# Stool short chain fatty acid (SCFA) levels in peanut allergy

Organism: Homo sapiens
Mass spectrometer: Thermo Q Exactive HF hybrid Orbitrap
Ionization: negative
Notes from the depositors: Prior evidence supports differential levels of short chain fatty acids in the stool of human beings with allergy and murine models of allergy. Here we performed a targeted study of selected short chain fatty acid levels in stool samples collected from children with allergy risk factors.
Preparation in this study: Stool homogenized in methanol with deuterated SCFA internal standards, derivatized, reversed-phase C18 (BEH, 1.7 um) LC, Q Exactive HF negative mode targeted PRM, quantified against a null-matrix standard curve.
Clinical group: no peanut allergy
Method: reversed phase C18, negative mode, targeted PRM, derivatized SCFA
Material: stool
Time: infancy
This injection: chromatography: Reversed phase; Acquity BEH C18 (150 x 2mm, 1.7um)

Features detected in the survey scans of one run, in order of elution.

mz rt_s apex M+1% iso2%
453.9272 546 5.8e3 - -
299.0269 546 5.3e3 - -
470.1436 546 5.1e3 - -
420.8420 547 2.4e4 - -
442.1488 547 2.0e4 - -
313.1485 547 6.1e3 - -
342.0516 547 8.1e3 - -
265.9110 547 7.3e3 - -
307.1504 547 6.4e3 - -
246.8866 547 2.4e4 - -
283.1347 547 1.1e4 - -
246.1578 547 8.0e3 - -
382.8621 547 5.6e3 - -
277.9068 547 5.5e3 - -
344.0492 547 5.2e3 - -
277.1846 548 2.3e4 - -
174.9146 548 2.2e4 - -
227.0925 548 6.2e3 - -
280.1313 548 5.8e3 - -
291.1665 548 5.4e3 - -
364.8785 548 5.1e3 - -
248.8909 548 5.0e3 - -
325.8627 548 7.7e3 - -
222.0519 548 7.1e3 - -
243.1481 548 8.3e3 - -
272.9446 548 6.5e3 - -
445.8323 548 5.1e3 - -
370.0469 549 1.6e4 - -
191.1074 549 5.4e3 - -
307.0511 549 2.7e4 - -
261.8513 549 1.8e4 - -
343.0278 549 7.9e3 - -
230.9000 549 6.6e3 - -
353.0568 549 5.1e3 - -
174.9977 549 1.8e4 - -
182.8996 549 9.7e3 - -
379.1266 549 9.4e3 - -
318.8753 549 6.5e3 - -
187.8732 549 5.4e3 - -
290.8738 549 5.1e3 - -
